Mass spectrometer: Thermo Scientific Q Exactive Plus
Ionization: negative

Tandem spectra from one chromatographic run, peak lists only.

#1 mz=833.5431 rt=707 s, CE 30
(833.543,100.0)
(405.265,92.8)
(427.209,15.2)
(406.267,13.5)
(425.229,3.4)
(343.266,2.9)

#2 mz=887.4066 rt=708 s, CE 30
(481.319,100.0)
(730.819,52.3)
(440.855,52.2)
(874.862,52.0)
(865.658,49.8)
(121.029,47.3)
(319.703,46.7)
(89.039,43.2)
(222.952,39.9)

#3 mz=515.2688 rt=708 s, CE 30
(96.960,100.0)
(61.988,17.0)
(311.269,14.1)
(429.094,13.1)
(98.955,12.3)
(222.967,11.9)
(169.084,9.6)

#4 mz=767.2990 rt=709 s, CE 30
(121.029,100.0)
(767.298,43.0)
(209.045,25.3)
(313.072,11.0)
(665.247,7.2)
(253.072,7.2)
(223.121,5.6)
(225.056,5.5)
(401.088,4.7)
(165.020,4.5)
(709.280,3.9)
(759.319,3.3)
(122.033,3.2)

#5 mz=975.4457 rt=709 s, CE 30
(121.029,100.0)
(301.324,57.4)
(853.515,51.8)
(379.906,51.2)
(396.350,47.3)
(370.392,42.4)

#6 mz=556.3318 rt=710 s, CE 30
(556.332,100.0)
(79.957,5.7)
(61.988,3.0)
(220.965,2.3)
(74.025,2.3)
(401.746,2.1)

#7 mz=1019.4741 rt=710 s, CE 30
(121.029,100.0)
(655.770,85.7)
(324.779,82.5)
(509.138,81.6)
(193.186,76.3)
(270.294,74.8)
(223.082,72.6)
(269.750,69.8)
(410.213,66.9)

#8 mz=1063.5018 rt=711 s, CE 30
(389.932,100.0)
(331.930,99.8)
(772.019,99.3)
(758.385,90.6)
(88.923,90.5)
(442.676,90.2)
(697.282,87.5)
(127.062,75.2)

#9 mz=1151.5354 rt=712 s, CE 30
(1151.534,100.0)
(121.029,93.2)
(534.130,40.0)
(913.871,39.3)
(648.072,38.0)
(899.296,37.3)
(365.877,36.8)

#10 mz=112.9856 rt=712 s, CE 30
(72.241,100.0)
(84.414,89.6)
(97.562,81.4)
(54.323,80.4)

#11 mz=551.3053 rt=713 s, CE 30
(551.305,100.0)
(79.957,18.9)
(67.900,13.8)
(80.965,8.9)
(96.960,4.3)
(371.816,1.8)
(289.045,1.8)
(112.974,1.8)
(177.092,1.6)
(464.948,1.6)
(159.161,1.6)
(243.214,1.5)

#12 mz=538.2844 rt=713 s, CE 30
(538.284,100.0)
(96.960,16.5)
(74.025,6.2)
(494.292,5.3)
(492.353,3.3)
(95.952,1.6)
(449.452,1.5)
(511.326,1.3)
(471.231,1.3)
(85.872,1.2)
(296.112,1.2)
(304.297,1.2)
(204.057,1.1)
(88.058,1.0)

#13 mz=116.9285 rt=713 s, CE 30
(70.430,100.0)
(79.911,69.5)
(105.585,60.2)
(70.768,52.4)
(86.842,51.3)
(103.231,48.5)
(58.058,48.4)
(109.307,47.5)

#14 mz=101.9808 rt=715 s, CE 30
(56.477,100.0)
(52.719,96.4)
(93.604,82.7)
(62.215,81.6)
(51.451,81.0)
(63.784,79.4)

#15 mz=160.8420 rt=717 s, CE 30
(160.842,100.0)
(73.029,5.5)
(59.014,2.2)
(105.860,1.9)
(61.988,1.8)
(72.037,1.6)
(81.059,1.6)

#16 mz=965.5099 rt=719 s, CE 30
(471.242,100.0)
(965.511,72.9)
(96.960,47.8)
(472.247,18.1)
(493.223,17.3)
(471.310,3.8)
(772.680,3.5)

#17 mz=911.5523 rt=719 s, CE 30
(911.543,100.0)
(471.243,98.4)
(772.556,32.4)
(96.960,28.6)
(371.843,26.1)
(324.894,24.7)
(502.348,23.9)
(199.765,23.8)
(274.212,22.9)
(131.948,21.9)

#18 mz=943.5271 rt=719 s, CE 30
(471.242,100.0)
(96.960,16.4)
(472.245,15.0)
(551.201,3.4)

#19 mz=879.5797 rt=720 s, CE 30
(471.242,100.0)
(472.245,17.6)
(96.960,16.8)

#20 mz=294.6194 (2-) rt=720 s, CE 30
(294.619,100.0)
(79.957,29.1)
(360.222,27.7)
(229.017,10.2)
(67.920,8.6)
(149.061,7.5)
(361.224,4.5)
(97.441,3.8)
(67.917,2.6)
(165.055,1.9)
(230.020,1.9)
(477.071,1.6)
(96.960,1.5)
(255.655,1.4)

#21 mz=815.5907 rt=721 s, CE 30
(407.280,100.0)
(425.290,44.7)
(815.588,26.1)
(408.282,11.9)
(772.833,5.6)
(452.903,5.1)
(625.330,5.1)
(747.039,4.7)
(426.291,4.7)
(100.906,4.3)
(389.390,4.2)
(604.963,4.0)
(440.993,4.0)
(399.078,3.9)

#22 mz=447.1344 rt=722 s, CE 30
(447.134,100.0)
(96.960,8.6)
(403.285,7.4)
(61.988,4.4)
(78.959,4.2)
(149.001,2.7)
(209.203,2.6)
(195.992,2.3)
(66.978,2.0)

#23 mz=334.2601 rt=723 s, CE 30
(69.000,100.0)
(97.439,60.9)
(295.417,38.8)
(52.158,35.9)
(94.764,35.9)
(61.251,35.1)
(329.764,33.9)
(277.488,33.4)
(214.327,32.7)
(52.654,32.1)
(87.404,31.0)
(135.521,28.6)

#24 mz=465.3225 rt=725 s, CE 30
(73.029,100.0)
(96.960,82.1)
(347.259,10.9)
(329.247,7.4)
(327.234,4.5)
(99.045,3.2)
(421.298,3.1)

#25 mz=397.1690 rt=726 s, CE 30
(397.167,100.0)
(96.960,10.2)
(67.925,3.1)
(353.269,2.3)
(67.921,1.8)
(192.914,0.7)
(94.045,0.6)
(104.029,0.6)

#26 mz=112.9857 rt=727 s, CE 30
(95.145,100.0)
(74.273,99.1)

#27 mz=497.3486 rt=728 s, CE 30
(96.960,100.0)
(497.344,50.6)
(68.088,36.7)
(451.345,11.4)
(61.988,9.4)
(112.986,7.0)
(311.805,6.8)
(103.034,5.5)

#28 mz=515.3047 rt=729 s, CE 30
(515.304,100.0)
(96.960,18.7)

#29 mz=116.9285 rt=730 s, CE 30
(84.706,100.0)
(92.214,87.5)
(86.929,84.8)
(112.292,80.1)
(70.636,79.9)

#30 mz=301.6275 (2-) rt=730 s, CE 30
(301.627,100.0)
(79.957,47.5)
(360.221,39.6)
(361.224,3.9)
(96.960,3.1)
(80.965,2.5)
(70.635,2.2)
(163.077,2.0)
(243.033,2.0)
(233.347,1.9)
(84.650,1.8)
(66.980,1.6)
(242.980,1.5)
(166.144,1.5)

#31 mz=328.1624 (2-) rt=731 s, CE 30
(328.162,100.0)
(96.960,37.0)
(75.009,23.4)
(481.299,17.5)
(85.029,12.9)
(113.024,6.5)
(581.313,5.4)
(482.301,4.7)
(582.319,2.1)
(57.034,2.1)
(535.308,1.7)
(72.993,1.6)
(379.193,1.6)
(463.288,1.5)

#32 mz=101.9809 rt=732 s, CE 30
(100.070,100.0)

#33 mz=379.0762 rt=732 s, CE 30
(219.026,100.0)
(259.039,70.5)
(279.045,60.2)
(239.032,56.7)
(299.051,54.3)
(319.058,41.9)
(199.020,33.2)
(379.076,27.6)
(175.036,20.3)
(339.064,18.6)
(195.042,12.8)
(171.025,12.1)
(191.031,10.8)
(179.031,6.5)

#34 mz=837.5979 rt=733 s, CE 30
(837.598,100.0)
(407.280,70.4)
(408.283,10.6)
(429.262,7.0)
(93.065,6.0)
(68.058,2.7)
(343.263,2.5)

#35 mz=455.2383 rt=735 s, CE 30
(455.232,100.0)
(409.286,60.5)
(98.956,37.7)
(96.960,30.8)
(98.964,6.2)
(407.280,6.0)
(408.284,4.5)
(410.289,2.7)

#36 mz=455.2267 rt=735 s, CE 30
(455.232,100.0)
(409.286,59.7)
(98.956,39.0)
(96.960,31.1)
(98.964,6.5)
(407.280,5.7)
(408.284,5.5)
(410.289,2.4)

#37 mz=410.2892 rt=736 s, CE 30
(410.289,100.0)
(346.276,2.3)
(99.009,1.5)
(213.186,1.4)
(364.296,1.1)
(385.946,0.9)
(345.738,0.8)

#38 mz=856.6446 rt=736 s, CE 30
(448.307,100.0)
(449.313,22.1)
(74.025,18.1)
(73.030,3.5)

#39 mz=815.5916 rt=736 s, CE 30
(407.280,100.0)
(408.283,15.5)
(815.591,8.4)

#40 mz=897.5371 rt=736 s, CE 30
(67.920,100.0)
(448.306,99.4)
(851.522,33.2)
(809.492,26.2)
(772.787,17.4)
(875.835,16.8)
(603.182,16.0)
(74.025,15.9)
(449.310,15.1)
(323.814,14.0)
(201.876,13.3)
(846.370,13.0)
(331.338,13.0)
(105.911,13.0)

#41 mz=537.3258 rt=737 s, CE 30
(537.326,100.0)
(96.960,4.4)
(453.229,0.6)
(519.330,0.6)
(78.959,0.6)

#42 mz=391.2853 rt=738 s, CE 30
(391.285,100.0)
(391.178,0.6)
(391.391,0.6)
(391.368,0.5)

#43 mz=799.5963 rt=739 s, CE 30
(407.280,100.0)
(408.283,13.9)

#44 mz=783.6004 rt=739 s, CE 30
(391.285,100.0)
(392.288,13.6)
(409.296,3.7)
(783.601,3.6)

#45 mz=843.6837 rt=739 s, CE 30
(391.285,100.0)
(392.289,16.3)
(843.684,10.3)
(409.296,7.1)

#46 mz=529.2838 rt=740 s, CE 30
(529.281,100.0)
(96.960,5.7)
(61.988,1.7)
(115.040,1.3)
(273.171,1.2)
(186.903,0.9)
(171.011,0.7)

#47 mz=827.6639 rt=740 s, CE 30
(391.285,100.0)
(392.288,14.5)
(68.098,13.6)
(409.297,5.8)

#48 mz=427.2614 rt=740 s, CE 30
(427.260,100.0)
(96.960,31.4)
(171.103,15.0)
(61.988,15.0)
(79.957,14.7)
(208.082,14.5)
(74.068,12.8)
(163.873,12.4)
(74.893,12.4)

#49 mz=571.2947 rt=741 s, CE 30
(571.289,100.0)
(457.091,35.6)
(121.029,33.4)
(79.957,31.1)
(491.336,30.6)
(545.107,29.3)
(483.071,20.4)
(61.988,13.0)
(353.065,11.8)
(295.062,10.8)
(187.002,9.8)
(163.077,9.4)
(379.045,7.6)
(251.035,7.2)

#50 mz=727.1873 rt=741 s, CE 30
(293.794,100.0)
(99.971,95.1)
(60.955,93.6)
(577.917,87.1)
(56.971,72.7)

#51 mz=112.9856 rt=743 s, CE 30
(68.618,100.0)
(97.441,71.4)
(80.144,36.9)
(77.900,34.5)
(58.590,32.5)
(50.830,30.2)
(108.201,29.9)
(83.872,28.9)

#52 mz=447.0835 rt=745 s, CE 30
(447.084,100.0)
(73.030,88.9)
(403.288,73.8)
(281.042,53.9)
(74.024,49.4)
(61.988,38.3)
(212.877,37.8)
(213.841,37.2)
(341.065,35.3)

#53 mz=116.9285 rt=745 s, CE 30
(97.443,100.0)
(97.436,65.1)
(96.925,37.6)
(114.025,35.4)
(67.629,31.2)
(61.024,30.1)

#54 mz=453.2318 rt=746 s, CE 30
(453.231,100.0)
(96.960,46.3)
(407.280,22.1)
(408.284,2.4)

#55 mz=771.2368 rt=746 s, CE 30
(68.064,100.0)
(189.109,94.4)
(284.968,87.5)
(115.864,86.0)
(58.959,81.5)

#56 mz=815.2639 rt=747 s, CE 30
(97.439,100.0)
(111.979,13.5)
(117.140,13.5)
(552.731,13.5)
(148.554,12.3)
(79.290,11.8)
(175.549,11.3)
(143.679,11.3)

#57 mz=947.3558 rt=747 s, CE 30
(68.092,100.0)
(68.088,54.1)
(772.793,45.5)
(591.319,32.3)
(929.079,26.6)
(589.303,25.8)
(609.835,23.2)

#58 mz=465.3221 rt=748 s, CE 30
(96.960,100.0)
(401.305,12.0)

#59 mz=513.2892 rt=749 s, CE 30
(96.960,100.0)
(57.039,11.1)
(61.988,8.9)
(57.036,3.9)

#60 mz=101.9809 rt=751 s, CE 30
(97.440,100.0)
(68.300,84.0)
(68.304,58.7)
(63.332,29.8)
(51.358,28.2)

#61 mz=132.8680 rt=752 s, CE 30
(68.209,100.0)
(97.440,49.7)
(93.424,18.2)
(121.814,16.7)
(129.727,16.4)
(76.412,16.0)
(128.222,14.5)

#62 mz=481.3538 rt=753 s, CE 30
(96.960,100.0)
(67.922,60.7)
(61.988,12.5)
(121.983,9.1)
(350.011,8.7)
(272.056,8.6)
(62.027,8.2)
(293.214,7.9)
(98.956,7.9)
(203.114,7.8)
(225.902,7.7)
(193.178,7.6)
(123.138,7.2)

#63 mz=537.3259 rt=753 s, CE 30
(537.325,100.0)
(96.960,5.7)

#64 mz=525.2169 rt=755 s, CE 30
(525.216,100.0)
(79.957,81.8)
(96.960,34.1)
(80.965,34.0)
(413.233,9.7)
(445.260,9.1)
(457.258,7.6)
(430.237,6.8)
(78.959,5.6)
(167.035,5.0)
(152.049,4.6)
(225.947,4.5)
(434.409,4.3)
(182.059,4.3)

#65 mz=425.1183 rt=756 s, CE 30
(407.280,100.0)
(227.202,69.6)
(425.117,48.3)
(83.050,31.9)
(59.014,30.9)
(381.304,30.6)
(182.945,29.6)
(101.024,29.5)
(145.114,29.5)
(328.320,28.4)
(96.861,27.1)

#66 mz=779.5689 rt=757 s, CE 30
(389.270,100.0)
(390.273,12.3)

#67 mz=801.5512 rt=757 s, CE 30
(389.269,100.0)
(801.551,87.2)
(390.273,11.0)
(457.540,4.6)
(89.062,4.0)
(433.930,3.9)
(427.075,3.8)
(93.973,3.6)
(223.274,3.2)
(93.993,3.1)

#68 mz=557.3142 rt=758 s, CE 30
(557.306,100.0)
(272.129,63.1)
(79.957,62.1)
(445.206,56.5)
(489.194,54.3)
(61.988,28.1)
(112.986,23.3)
(68.996,15.3)
(96.960,13.0)
(179.070,10.6)
(444.162,8.4)
(259.028,8.3)
(120.909,7.2)

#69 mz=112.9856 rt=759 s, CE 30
(67.974,100.0)
(97.442,45.5)
(67.978,38.9)
(53.220,17.7)
(51.922,17.2)
(101.356,15.4)
(79.185,15.0)
(73.626,14.9)
(82.141,14.4)

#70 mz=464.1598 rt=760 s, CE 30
(84.009,100.0)
(96.960,25.0)
(361.134,12.9)
(68.088,9.0)

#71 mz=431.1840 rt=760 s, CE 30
(431.185,100.0)
(355.169,33.9)
(385.179,31.8)
(369.683,7.9)
(427.521,7.9)

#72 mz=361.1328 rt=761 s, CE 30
(361.133,100.0)
(345.102,2.8)
(277.039,2.1)
(359.118,1.3)
(177.093,0.9)
(136.981,0.9)
(343.122,0.8)
(295.048,0.8)
(205.975,0.7)
(180.974,0.7)

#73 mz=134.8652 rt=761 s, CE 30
(134.866,100.0)
(115.683,62.9)
(116.554,57.9)
(69.791,51.1)

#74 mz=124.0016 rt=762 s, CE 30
(64.441,100.0)
(72.065,84.7)
(82.825,83.1)
(71.113,82.8)
(60.544,81.8)
(79.823,76.0)
(104.491,71.8)

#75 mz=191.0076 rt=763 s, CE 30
(102.949,100.0)
(146.938,29.1)
(87.925,5.7)
(56.996,4.3)
(58.959,3.7)

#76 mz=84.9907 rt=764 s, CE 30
(67.984,100.0)

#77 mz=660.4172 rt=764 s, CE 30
(61.988,100.0)
(341.174,4.3)
(163.076,4.2)

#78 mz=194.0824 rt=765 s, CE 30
(194.082,100.0)
(179.059,0.7)

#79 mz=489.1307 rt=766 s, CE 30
(489.131,100.0)
(343.095,20.6)
(285.052,16.2)
(74.025,11.9)
(70.995,9.4)

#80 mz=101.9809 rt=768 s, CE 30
(97.440,100.0)
(71.457,92.7)
(67.974,81.6)

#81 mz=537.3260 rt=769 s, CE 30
(537.328,100.0)
(96.960,3.9)
(301.203,2.2)
(493.351,2.1)
(395.200,1.0)
(183.102,0.9)
(460.431,0.9)
(76.075,0.9)
(316.954,0.8)
(139.011,0.8)

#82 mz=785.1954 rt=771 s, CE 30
(121.029,100.0)
(209.046,77.5)
(785.195,17.7)
(313.072,10.2)
(401.088,8.2)
(210.049,3.6)
(122.033,3.4)
(165.019,3.0)

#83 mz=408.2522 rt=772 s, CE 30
(408.248,100.0)
(78.959,48.1)
(196.038,39.4)
(211.206,26.9)
(140.012,26.0)
(61.988,12.7)
(152.995,6.2)
(347.197,5.6)
(145.098,3.9)
(268.923,2.4)

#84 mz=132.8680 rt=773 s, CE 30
(67.861,100.0)
(97.442,36.3)
(86.508,14.5)
(52.161,13.9)
(92.140,13.1)
(114.092,13.0)
(130.597,12.5)
(63.908,11.7)

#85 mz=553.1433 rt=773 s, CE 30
(553.144,100.0)
(387.100,34.2)
(407.107,14.4)
(96.960,12.9)
(533.137,10.7)
(269.040,9.1)
(513.131,8.9)
(79.957,8.6)
(329.059,7.8)
(293.309,7.2)
(152.997,7.0)
(435.804,6.8)
(435.503,6.6)
(81.887,5.9)

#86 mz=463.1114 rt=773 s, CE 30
(194.988,100.0)
(463.111,95.4)
(149.001,7.1)
(149.061,5.2)

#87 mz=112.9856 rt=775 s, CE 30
(70.425,100.0)
(97.441,96.9)
(83.634,84.4)
(80.341,78.1)
(60.437,73.4)
(95.622,65.4)
(61.057,61.5)

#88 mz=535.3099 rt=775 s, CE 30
(535.310,100.0)
(96.960,7.0)
(133.829,0.8)
(84.009,0.7)
(517.309,0.7)
(100.887,0.6)
(241.239,0.6)
(140.138,0.5)

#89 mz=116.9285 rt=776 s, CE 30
(97.912,100.0)
(71.780,95.8)
(54.841,75.5)
(85.106,74.6)

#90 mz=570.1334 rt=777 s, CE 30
(61.988,100.0)

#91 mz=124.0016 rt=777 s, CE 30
(97.439,100.0)
(68.230,93.4)
(68.226,55.4)
(57.900,37.0)
(62.852,34.4)
(79.301,27.9)
(113.308,27.0)
